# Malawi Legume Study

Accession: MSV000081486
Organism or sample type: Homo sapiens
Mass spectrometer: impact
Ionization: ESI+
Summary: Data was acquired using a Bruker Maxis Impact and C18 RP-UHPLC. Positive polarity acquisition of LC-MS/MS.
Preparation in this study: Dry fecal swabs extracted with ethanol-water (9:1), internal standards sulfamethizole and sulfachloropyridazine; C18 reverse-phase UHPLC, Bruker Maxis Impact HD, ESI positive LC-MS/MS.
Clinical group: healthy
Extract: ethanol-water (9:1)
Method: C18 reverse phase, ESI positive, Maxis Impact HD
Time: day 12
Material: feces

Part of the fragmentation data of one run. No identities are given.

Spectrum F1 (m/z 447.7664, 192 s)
• 89.060=62
• 120.092=29
• 122.031=17
• 126.043=23
• 133.083=100
• 138.055=20
• 143.081=25
• 144.079=53
• 166.094=22
• 179.062=24
• 188.102=36
• 219.119=17
• 232.136=44
• 240.112=38
• 242.058=30
• 256.047=17
• 257.128=18
• 270.699=17
• 288.151=23
• 298.991=23
• 303.186=19
• 309.220=22
• 310.094=19
• 337.144=25
• 338.029=22
• 381.097=18
• 387.223=27
• 408.822=23
• 409.005=25
• 427.878=22
• 435.258=20
• 439.257=35
• 445.116=23
• 445.195=24
• 445.222=32
• 445.913=19

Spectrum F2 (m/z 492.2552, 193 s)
• 89.058=3
• 99.050=1
• 133.086=3
• 134.086=1
• 155.077=1
• 177.110=2
• 188.071=1
• 228.845=1
• 273.222=1
• 291.164=1
• 299.140=1
• 304.079=1
• 304.140=1
• 340.184=1
• 365.105=1
• 380.089=1
• 391.196=1
• 401.479=1
• 415.235=1
• 427.220=1
• 437.236=1
• 479.253=1
• 481.265=6
• 481.768=2
• 482.274=3
• 489.243=8
• 489.751=6
• 490.249=5
• 490.351=6
• 492.255=100

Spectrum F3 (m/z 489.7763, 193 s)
• 89.059=100
• 164.994=23
• 177.119=45
• 185.096=20
• 189.046=22
• 221.141=20
• 225.073=23
• 231.072=20
• 232.131=27
• 252.126=27
• 288.091=23
• 316.086=20
• 318.672=26
• 345.112=22
• 385.020=23
• 449.200=35
• 467.216=23
• 469.134=21
• 481.267=77
• 481.746=34
• 483.288=23
• 486.681=26
• 487.549=23

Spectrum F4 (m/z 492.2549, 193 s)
• 89.057=3
• 111.040=2
• 125.059=2
• 133.086=4
• 139.069=2
• 177.112=2
• 186.976=2
• 201.099=2
• 207.054=2
• 274.098=2
• 276.234=2
• 296.159=2
• 299.109=2
• 330.122=2
• 330.873=1
• 362.199=2
• 363.125=2
• 370.143=2
• 426.905=1
• 430.331=2
• 431.837=2
• 433.162=2
• 437.242=3
• 442.073=2
• 462.032=2
• 468.243=1
• 474.748=2
• 476.529=2
• 481.270=4
• 482.254=2
• 486.406=2
• 489.243=7
• 489.747=7
• 489.789=2
• 490.247=5
• 492.254=100

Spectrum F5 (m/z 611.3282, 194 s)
• 89.061=8
• 131.069=4
• 133.084=4
• 137.062=2
• 145.018=4
• 246.017=3
• 285.168=3
• 305.155=2
• 309.050=2
• 312.202=3
• 318.675=3
• 323.253=2
• 343.168=3
• 349.173=3
• 410.031=3
• 433.153=2
• 448.398=3
• 449.229=3
• 459.757=3
• 472.767=2
• 499.743=3
• 525.675=4
• 526.151=2
• 539.985=2
• 552.144=3
• 573.442=3
• 586.819=2
• 591.864=2
• 592.237=4
• 600.332=6
• 600.840=13
• 608.325=24
• 608.820=23
• 609.314=6
• 609.805=3
• 611.327=100

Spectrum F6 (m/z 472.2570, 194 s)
• 89.059=4
• 133.087=6
• 144.077=3
• 153.133=2
• 155.068=2
• 179.139=2
• 188.106=3
• 201.038=2
• 210.118=5
• 232.124=4
• 234.147=2
• 244.966=2
• 283.023=2
• 289.052=2
• 317.126=2
• 331.174=2
• 332.934=2
• 346.076=3
• 362.364=2
• 370.145=2
• 387.394=2
• 397.740=2
• 426.003=2
• 443.117=2
• 447.237=2
• 452.134=2
• 454.654=2
• 461.167=2
• 461.273=2
• 469.236=7
• 469.276=3
• 469.752=11
• 470.253=9
• 470.746=11
• 472.259=100

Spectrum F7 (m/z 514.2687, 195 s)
• 77.891=1
• 85.045=1
• 89.059=4
• 95.053=1
• 99.982=1
• 111.040=2
• 133.083=3
• 167.113=1
• 210.120=1
• 233.129=1
• 251.080=1
• 283.168=1
• 296.156=2
• 344.026=1
• 344.095=1
• 348.172=1
• 366.812=1
• 370.070=1
• 371.248=1
• 443.031=1
• 453.723=1
• 456.918=1
• 462.269=1
• 473.570=1
• 475.946=1
• 478.272=1
• 479.260=1
• 481.775=1
• 503.218=1
• 503.268=1
• 503.777=4
• 511.256=6
• 511.769=5
• 512.249=2
• 512.298=1
• 514.271=100

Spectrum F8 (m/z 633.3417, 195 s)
• 87.047=2
• 89.060=4
• 100.087=2
• 107.069=1
• 131.070=2
• 133.088=4
• 157.086=2
• 179.090=2
• 221.146=2
• 245.076=2
• 251.083=2
• 277.095=2
• 283.138=3
• 294.067=2
• 301.123=2
• 331.091=1
• 339.080=2
• 343.162=3
• 349.182=2
• 367.072=2
• 373.177=2
• 419.024=2
• 475.186=2
• 477.568=2
• 525.302=2
• 584.997=2
• 611.364=2
• 620.936=2
• 622.352=9
• 622.844=5
• 623.348=3
• 630.195=2
• 630.333=31
• 630.833=17
• 631.329=6
• 633.340=100

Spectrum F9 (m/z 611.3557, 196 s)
• 87.043=19
• 89.058=80
• 90.065=15
• 131.071=16
• 133.068=18
• 133.086=100
• 142.071=14
• 149.062=15
• 157.085=19
• 162.091=17
• 166.044=13
• 177.109=45
• 195.123=15
• 205.169=12
• 225.136=12
• 265.017=13
• 272.161=13
• 287.146=14
• 327.199=15
• 331.173=13
• 342.072=19
• 357.073=17
• 360.215=23
• 366.061=12
• 371.239=12
• 385.686=12
• 416.512=13
• 419.221=18
• 422.217=15
• 469.856=13
• 478.034=19
• 519.313=12
• 544.470=17
• 595.001=14
• 608.317=32
• 608.835=40

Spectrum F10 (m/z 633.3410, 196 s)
• 87.038=2
• 89.060=5
• 119.094=1
• 121.068=1
• 133.085=3
• 163.055=1
• 173.999=1
• 177.070=1
• 177.117=2
• 202.987=1
• 212.079=1
• 242.973=1
• 243.121=4
• 255.115=1
• 261.140=2
• 301.120=1
• 303.163=1
• 309.164=2
• 331.170=2
• 371.171=1
• 371.225=2
• 464.222=1
• 466.980=2
• 481.244=1
• 523.140=1
• 532.090=1
• 541.805=1
• 550.343=1
• 622.345=7
• 622.768=1
• 622.862=2
• 630.261=3
• 630.327=22
• 630.836=17
• 631.331=4
• 633.336=100

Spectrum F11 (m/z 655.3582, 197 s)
• 89.060=5
• 99.043=2
• 133.086=4
• 177.109=2
• 189.046=4
• 199.099=2
• 243.120=2
• 251.085=4
• 277.091=2
• 309.194=2
• 321.126=2
• 349.181=3
• 369.066=2
• 382.220=2
• 402.968=2
• 404.723=2
• 418.502=2
• 421.237=2
• 471.855=2
• 475.351=2
• 479.932=2
• 489.049=2
• 517.764=2
• 536.238=2
• 536.265=2
• 588.848=2
• 589.557=3
• 644.374=5
• 644.865=10
• 645.356=3
• 652.250=2
• 652.344=19
• 652.842=25
• 653.344=13
• 653.844=3
• 655.355=100

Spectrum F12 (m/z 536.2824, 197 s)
• 87.043=2
• 89.060=5
• 99.045=5
• 120.076=2
• 186.081=3
• 222.148=2
• 230.111=3
• 264.133=2
• 273.047=2
• 280.067=2
• 294.175=2
• 295.117=2
• 298.079=2
• 298.133=2
• 305.159=2
• 319.204=2
• 338.662=2
• 362.194=5
• 369.971=2
• 418.207=2
• 423.203=2
• 431.076=2
• 437.230=2
• 450.110=3
• 473.257=2
• 490.561=3
• 505.089=2
• 516.208=2
• 525.297=4
• 525.783=5
• 526.290=3
• 529.402=2
• 533.270=2
• 533.771=5
• 534.284=6
• 536.282=100

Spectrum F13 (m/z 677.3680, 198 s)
• 77.066=6
• 89.041=5
• 89.060=5
• 95.052=6
• 133.088=7
• 171.053=5
• 176.074=5
• 177.119=8
• 190.126=5
• 221.105=5
• 233.127=5
• 273.960=5
• 280.053=7
• 309.058=5
• 327.044=5
• 331.162=5
• 361.090=5
• 364.074=5
• 375.198=5
• 385.240=5
• 389.046=6
• 393.211=5
• 463.145=6
• 494.092=6
• 530.959=8
• 608.342=5
• 621.108=6
• 666.372=7
• 666.871=5
• 668.583=5
• 674.368=33
• 674.462=6
• 674.867=17
• 675.105=5
• 675.355=9
• 677.366=100

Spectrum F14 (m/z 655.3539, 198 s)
• 89.060=2
• 133.085=6
• 140.071=1
• 175.095=1
• 177.112=5
• 189.046=1
• 196.094=1
• 207.054=2
• 217.113=1
• 233.072=2
• 254.139=1
• 255.052=1
• 264.129=1
• 277.102=1
• 287.151=1
• 305.160=1
• 308.087=1
• 321.123=1
• 327.206=1
• 419.231=1
• 454.433=1
• 481.265=3
• 525.271=1
• 569.305=1
• 601.123=1
• 611.368=1
• 622.343=1
• 644.361=6
• 644.868=7
• 645.372=3
• 646.374=1
• 652.345=24
• 652.416=1
• 652.852=10
• 653.375=7
• 655.353=100

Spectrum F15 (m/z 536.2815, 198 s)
• 99.046=3
• 120.080=2
• 155.076=5
• 177.110=6
• 189.044=3
• 217.107=3
• 242.958=4
• 259.074=3
• 274.147=4
• 285.950=3
• 296.155=5
• 300.015=5
• 319.112=2
• 333.093=3
• 344.904=3
• 361.193=3
• 362.700=3
• 398.987=3
• 431.513=3
• 437.238=3
• 438.963=3
• 448.549=3
• 475.154=3
• 481.122=3
• 493.191=3
• 495.398=3
• 511.753=4
• 520.205=3
• 520.429=3
• 523.242=3
• 527.262=3
• 527.747=3
• 533.283=5
• 533.809=3
• 534.278=6
• 536.280=100

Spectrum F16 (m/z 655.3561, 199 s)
• 89.060=8
• 111.043=2
• 131.070=2
• 133.087=15
• 175.099=5
• 177.059=2
• 177.114=11
• 178.118=2
• 183.151=2
• 195.121=2
• 221.136=3
• 239.152=3
• 277.096=2
• 283.176=5
• 305.149=2
• 365.147=2
• 369.115=2
• 437.218=2
• 459.278=2
• 481.262=2
• 483.270=2
• 525.294=2
• 536.821=2
• 560.083=2
• 568.207=2
• 622.011=2
• 623.294=2
• 644.360=8
• 644.866=3
• 645.359=4
• 652.352=20
• 652.688=2
• 652.846=17
• 653.345=10
• 653.849=5
• 655.352=100

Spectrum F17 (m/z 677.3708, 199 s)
• 89.058=5
• 113.061=4
• 133.086=8
• 177.114=7
• 205.119=3
• 221.141=3
• 223.038=2
• 234.080=3
• 239.151=3
• 243.031=2
• 307.182=2
• 318.934=2
• 321.127=2
• 349.191=2
• 363.265=2
• 372.240=3
• 409.189=2
• 414.881=2
• 437.228=2
• 439.420=4
• 444.227=2
• 462.065=2
• 481.252=5
• 482.285=2
• 507.283=2
• 516.621=3
• 526.287=3
• 547.785=2
• 606.901=2
• 666.373=8
• 666.873=7
• 673.175=3
• 674.356=30
• 674.862=13
• 675.373=19
• 677.370=100

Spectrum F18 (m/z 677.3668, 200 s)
• 89.060=2
• 111.043=1
• 131.067=2
• 133.084=3
• 134.086=1
• 177.110=2
• 239.146=1
• 261.128=1
• 287.148=1
• 288.159=1
• 305.162=2
• 309.669=1
• 339.231=1
• 371.233=2
• 375.197=1
• 389.134=1
• 393.205=1
• 419.242=1
• 437.241=2
• 473.546=1
• 481.266=1
• 525.299=2
• 570.318=1
• 593.705=1
• 617.678=1
• 622.349=2
• 658.383=1
• 666.381=9
• 666.873=5
• 667.381=2
• 668.804=1
• 674.359=28
• 674.800=2
• 674.861=20
• 675.359=11
• 677.365=100

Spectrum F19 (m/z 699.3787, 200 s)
• 89.059=8
• 131.068=3
• 133.082=8
• 134.094=9
• 177.112=8
• 223.052=4
• 225.118=4
• 233.073=4
• 243.117=5
• 251.076=4
• 321.136=4
• 353.189=4
• 393.209=5
• 395.175=3
• 396.034=3
• 401.061=5
• 412.215=4
• 481.260=4
• 482.267=4
• 507.274=3
• 525.286=6
• 545.720=4
• 556.819=4
• 557.100=4
• 614.408=4
• 622.018=6
• 631.343=4
• 644.022=4
• 688.898=10
• 689.210=4
• 696.382=18
• 696.876=11
• 697.364=14
• 697.422=6
• 697.855=4
• 699.377=100

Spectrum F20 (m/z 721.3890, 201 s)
• 133.084=8
• 155.067=3
• 177.111=3
• 209.058=3
• 251.084=4
• 258.042=3
• 299.044=4
• 307.149=4
• 330.183=3
• 332.086=3
• 368.974=4
• 380.095=3
• 386.011=3
• 401.676=3
• 437.243=4
• 481.259=4
• 541.424=4
• 569.305=5
• 591.038=4
• 602.506=3
• 670.617=3
• 688.382=6
• 696.868=3
• 703.894=3
• 705.192=4
• 707.850=6
• 710.409=4
• 711.360=3
• 711.409=4
• 718.384=15
• 718.877=17
• 719.300=3
• 719.381=14
• 719.425=14
• 719.863=5
• 721.394=100

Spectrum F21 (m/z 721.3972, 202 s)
• 87.042=8
• 89.060=15
• 99.042=8
• 133.092=7
• 134.075=6
• 155.070=4
• 177.060=4
• 177.119=6
• 233.062=5
• 242.118=4
• 244.082=4
• 281.157=5
• 293.175=6
• 311.176=5
• 384.239=5
• 394.229=6
• 415.258=6
• 427.077=5
• 435.167=5
• 437.223=6
• 463.256=6
• 481.229=5
• 481.259=6
• 610.677=5
• 614.329=5
• 660.188=5
• 669.355=6
• 685.705=5
• 693.211=5
• 702.962=5
• 710.885=5
• 717.908=5
• 718.381=25
• 718.887=23
• 719.404=11
• 721.393=100

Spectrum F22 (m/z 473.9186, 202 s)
• 120.065=8
• 130.084=8
• 133.088=15
• 155.066=10
• 187.929=8
• 207.056=11
• 231.063=12
• 241.112=10
• 246.137=8
• 251.081=10
• 256.110=8
• 261.133=9
• 299.139=23
• 305.137=8
• 312.312=10
• 314.168=11
• 368.424=9
• 399.199=8
• 426.085=8
• 430.362=10
• 436.012=14
• 439.904=9
• 457.908=11
• 460.032=10
• 462.893=10
• 471.375=10
• 471.881=10
• 471.915=100
• 472.245=73
• 473.918=82

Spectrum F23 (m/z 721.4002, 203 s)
• 87.042=5
• 89.060=3
• 107.067=3
• 130.990=2
• 133.085=6
• 177.110=4
• 219.123=3
• 233.078=3
• 244.073=2
• 277.107=6
• 303.141=3
• 309.184=3
• 339.189=2
• 459.236=3
• 463.249=2
• 481.242=3
• 482.202=2
• 515.041=2
• 522.171=2
• 536.329=3
• 558.364=3
• 609.314=2
• 617.530=3
• 643.659=3
• 681.611=2
• 688.394=2
• 710.407=9
• 710.905=10
• 711.401=4
• 711.948=3
• 718.393=21
• 718.783=2
• 718.897=20
• 719.389=9
• 719.878=5
• 721.391=100

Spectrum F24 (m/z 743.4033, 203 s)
• 89.057=7
• 95.047=4
• 175.057=4
• 186.080=4
• 254.199=4
• 303.120=7
• 321.126=5
• 335.953=4
• 371.219=5
• 394.226=6
• 403.181=5
• 436.234=4
• 448.500=5
• 463.256=4
• 525.287=9
• 549.205=4
• 587.598=4
• 588.145=5
• 607.015=5
• 631.337=4
• 637.262=4
• 664.052=4
• 709.961=4
• 710.403=7
• 725.397=6
• 732.422=12
• 732.912=6
• 733.919=4
• 737.219=4
• 740.288=4
• 740.401=23
• 740.905=23
• 741.359=4
• 741.412=20
• 741.889=12
• 743.407=100

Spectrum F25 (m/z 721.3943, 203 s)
• 89.057=5
• 90.061=1
• 133.086=4
• 134.083=1
• 137.060=1
• 177.111=2
• 221.146=2
• 233.066=1
• 239.155=1
• 261.135=2
• 277.099=1
• 303.149=1
• 331.174=1
• 349.189=3
• 393.206=1
• 437.238=2
• 481.255=1
• 513.653=1
• 524.175=1
• 525.287=1
• 666.367=2
• 671.852=1
• 696.362=1
• 697.409=1
• 710.400=7
• 710.903=7
• 711.396=4
• 718.324=2
• 718.383=23
• 718.766=1
• 718.796=1
• 718.891=21
• 719.329=1
• 719.400=9
• 719.811=1
• 721.391=100

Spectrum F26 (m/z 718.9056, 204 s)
• 89.060=53
• 133.087=44
• 138.053=14
• 166.062=25
• 177.115=34
• 207.052=16
• 221.145=18
• 239.148=17
• 251.079=24
• 277.102=17
• 283.190=14
• 303.112=14
• 326.183=17
• 349.183=25
• 365.148=16
• 380.120=14
• 393.207=14
• 417.107=14
• 419.233=17
• 437.244=20
• 481.264=20
• 525.272=17
• 527.554=18
• 614.690=17
• 643.110=14
• 664.406=14
• 679.377=14
• 696.371=24
• 696.866=32
• 710.399=100
• 710.896=35
• 711.383=14

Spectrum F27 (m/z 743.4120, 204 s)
• 86.094=4
• 89.059=30
• 133.087=15
• 177.110=19
• 190.041=4
• 193.060=5
• 207.059=6
• 221.135=8
• 233.067=8
• 240.094=5
• 251.076=8
• 262.921=4
• 276.080=4
• 321.119=4
• 327.148=6
• 327.201=5
• 331.674=4
• 361.033=4
• 366.114=4
• 372.234=5
• 444.996=4
• 511.832=4
• 538.501=6
• 546.617=6
• 599.444=5
• 607.189=4
• 614.613=5
• 657.372=4
• 696.922=4
• 717.683=4
• 732.422=6
• 732.901=5
• 740.398=42
• 740.893=26
• 741.379=9
• 743.403=100

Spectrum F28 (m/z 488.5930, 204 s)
• 89.058=19
• 110.077=6
• 132.071=5
• 198.061=6
• 201.120=6
• 221.110=6
• 251.081=12
• 277.094=8
• 311.987=6
• 313.917=6
• 314.179=6
• 331.209=5
• 375.107=8
• 393.200=7
• 395.188=5
• 399.283=5
• 409.028=6
• 435.187=6
• 445.950=5
• 446.726=5
• 472.236=8
• 481.261=9
• 481.921=8
• 486.586=61
• 486.919=53
• 488.595=100

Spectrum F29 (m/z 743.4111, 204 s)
• 87.043=3
• 89.057=6
• 133.085=9
• 137.061=3
• 177.111=7
• 189.040=3
• 206.103=2
• 207.059=2
• 233.068=3
• 280.012=2
• 327.202=3
• 349.181=3
• 393.212=4
• 403.228=2
• 426.249=2
• 433.171=6
• 434.176=3
• 481.253=2
• 481.278=4
• 579.947=3
• 648.047=2
• 664.032=2
• 669.106=2
• 709.240=3
• 710.901=3
• 718.392=3
• 732.285=2
• 732.418=4
• 732.918=4
• 733.418=5
• 740.317=2
• 740.395=16
• 740.910=21
• 741.394=8
• 741.791=2
• 743.406=100

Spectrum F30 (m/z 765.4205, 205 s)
• 89.059=10
• 133.084=5
• 144.077=5
• 177.109=4
• 219.110=6
• 225.112=4
• 233.075=8
• 283.182=10
• 290.178=4
• 305.155=5
• 322.124=4
• 349.197=4
• 351.253=6
• 353.160=4
• 371.230=5
• 379.124=5
• 393.200=6
• 412.039=4
• 433.174=8
• 437.226=4
• 440.668=4
• 479.251=5
• 491.361=6
• 492.303=4
• 697.926=4
• 714.317=5
• 753.190=6
• 754.431=13
• 754.936=8
• 755.431=6
• 762.398=10
• 762.940=16
• 763.370=7
• 763.435=21
• 763.918=10
• 765.419=100

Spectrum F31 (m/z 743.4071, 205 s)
• 89.058=8
• 133.086=6
• 177.117=1
• 207.047=2
• 221.134=1
• 233.071=1
• 239.149=4
• 277.110=1
• 305.159=2
• 328.189=2
• 331.187=1
• 349.173=1
• 371.222=1
• 415.250=1
• 419.239=1
• 433.175=3
• 437.238=1
• 454.231=1
• 481.259=2
• 569.314=1
• 635.364=2
• 640.038=1
• 688.897=1
• 710.903=1
• 718.389=1
• 732.414=11
• 732.919=5
• 733.378=2
• 733.421=3
• 739.527=1
• 740.395=26
• 740.915=21
• 741.237=1
• 741.284=1
• 741.413=10
• 743.407=100

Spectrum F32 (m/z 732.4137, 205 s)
• 87.041=16
• 89.059=88
• 120.865=14
• 133.088=74
• 134.088=12
• 135.043=11
• 176.112=12
• 177.109=23
• 243.131=14
• 251.075=13
• 265.162=12
• 283.147=12
• 287.149=16
• 305.152=12
• 331.183=12
• 349.192=13
• 358.058=12
• 393.214=15
• 419.215=16
• 437.236=29
• 438.246=14
• 481.258=21
• 502.770=12
• 525.285=45
• 552.592=12
• 566.433=11
• 569.313=22
• 576.348=12
• 591.839=21
• 681.387=12
• 701.349=12
• 710.403=11
• 721.914=14
• 729.895=15
• 729.949=14
• 732.417=100

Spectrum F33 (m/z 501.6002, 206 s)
• 89.062=100
• 102.067=31
• 133.086=26
• 177.112=59
• 188.106=28
• 201.124=28
• 218.110=27
• 221.102=23
• 233.070=43
• 243.122=34
• 261.131=27
• 303.134=23
• 321.314=30
• 349.187=36
• 351.879=30
• 389.181=23
• 396.979=22
• 437.091=24
• 450.396=24
• 451.159=21
• 475.779=34
• 476.998=26
• 481.183=32
• 489.304=26
• 494.595=26
• 499.591=23
• 500.019=37

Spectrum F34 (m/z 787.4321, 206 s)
• 87.044=4
• 89.057=8
• 133.086=18
• 177.114=12
• 215.063=5
• 251.081=5
• 283.182=8
• 317.079=5
• 377.093=4
• 415.242=4
• 471.938=4
• 481.255=9
• 507.273=5
• 513.018=4
• 515.659=5
• 542.269=4
• 573.407=5
• 579.223=5
• 594.197=5
• 636.190=5
• 653.325=5
• 653.837=5
• 678.163=5
• 691.263=5
• 696.141=5
• 712.112=7
• 718.381=5
• 767.446=5
• 776.432=11
• 779.201=5
• 784.422=23
• 784.476=6
• 784.935=20
• 785.430=17
• 785.919=9
• 787.430=100

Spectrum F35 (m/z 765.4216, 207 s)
• 89.062=3
• 133.086=6
• 163.074=1
• 177.112=4
• 178.099=1
• 207.053=2
• 221.139=2
• 327.204=2
• 349.183=1
• 360.190=1
• 393.213=2
• 395.230=1
• 415.721=1
• 426.234=1
• 437.238=2
• 481.249=1
• 525.282=1
• 547.335=1
• 594.951=1
• 624.380=2
• 662.521=1
• 667.977=1
• 684.595=1
• 718.394=1
• 740.920=2
• 754.427=8
• 754.497=1
• 754.928=5
• 755.432=2
• 756.901=1
• 760.173=2
• 762.408=16
• 762.926=22
• 763.437=13
• 763.531=1
• 765.420=100

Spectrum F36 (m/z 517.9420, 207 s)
• 88.052=4
• 89.059=14
• 90.064=5
• 111.043=4
• 133.090=6
• 167.086=3
• 175.098=5
• 177.111=4
• 189.046=3
• 193.068=3
• 205.036=3
• 207.056=3
• 219.124=4
• 227.097=4
• 231.128=3
• 240.991=3
• 251.077=4
• 262.130=4
• 267.080=4
• 305.153=8
• 343.207=3
• 355.114=3
• 379.940=3
• 437.236=5
• 481.251=3
• 481.947=3
• 484.735=5
• 515.933=51
• 516.270=28
• 517.943=100

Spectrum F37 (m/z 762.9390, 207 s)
• 89.059=58
• 133.085=50
• 137.042=13
• 177.112=25
• 233.070=13
• 251.078=17
• 277.099=20
• 283.178=17
• 287.150=17
• 321.125=12
• 327.202=14
• 331.079=14
• 393.209=36
• 407.105=12
• 413.247=16
• 437.249=24
• 449.239=14
• 451.169=12
• 463.188=11
• 481.252=13
• 482.264=13
• 489.392=14
• 507.277=12
• 512.168=14
• 526.283=22
• 543.245=13
• 569.315=27
• 630.686=14
• 681.368=14
• 751.959=12
• 754.429=61
• 754.924=47
• 755.447=28
• 761.281=12
• 761.353=24
• 762.933=100

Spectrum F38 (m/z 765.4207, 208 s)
• 89.059=18
• 99.044=3
• 107.072=3
• 111.042=4
• 131.072=6
• 133.069=3
• 133.086=15
• 162.055=3
• 177.052=4
• 177.111=6
• 189.047=5
• 190.047=3
• 238.036=3
• 252.109=4
• 437.740=3
• 463.192=5
• 464.189=3
• 471.902=3
• 481.264=4
• 538.233=3
• 549.282=3
• 569.306=3
• 591.291=5
• 721.446=3
• 741.104=3
• 753.299=4
• 754.421=5
• 754.916=5
• 755.386=3
• 755.434=6
• 762.405=31
• 762.904=7
• 762.937=10
• 763.415=8
• 763.771=3
• 765.419=100

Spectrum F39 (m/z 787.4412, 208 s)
• 89.062=10
• 126.059=2
• 133.086=12
• 137.060=3
• 177.110=10
• 221.132=2
• 251.081=2
• 277.098=4
• 315.228=2
• 316.109=3
• 318.984=3
• 331.170=3
• 351.672=2
• 394.068=2
• 463.181=2
• 463.246=2
• 481.263=3
• 482.254=3
• 502.995=2
• 525.291=2
• 569.299=2
• 598.267=2
• 638.040=2
• 644.351=2
• 680.108=2
• 774.955=2
• 776.432=12
• 776.945=5
• 777.445=6
• 777.938=4
• 783.888=2
• 784.430=11
• 784.846=2
• 784.931=28
• 785.439=16
• 787.433=100

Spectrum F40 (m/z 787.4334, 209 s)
• 89.059=14
• 101.849=2
• 133.057=2
• 133.083=7
• 155.032=2
• 170.090=2
• 177.113=4
• 251.085=4
• 271.095=2
• 305.168=3
• 349.187=4
• 416.009=2
• 424.791=2
• 437.234=3
• 449.495=2
• 464.189=3
• 482.267=4
• 491.280=2
• 503.315=2
• 515.162=3
• 533.533=2
• 547.323=3
• 611.043=2
• 679.865=2
• 686.268=2
• 729.179=2
• 762.403=3
• 766.488=2
• 776.428=2
• 776.927=4
• 776.968=2
• 777.955=2
• 784.427=22
• 784.961=14
• 785.449=16
• 787.436=100
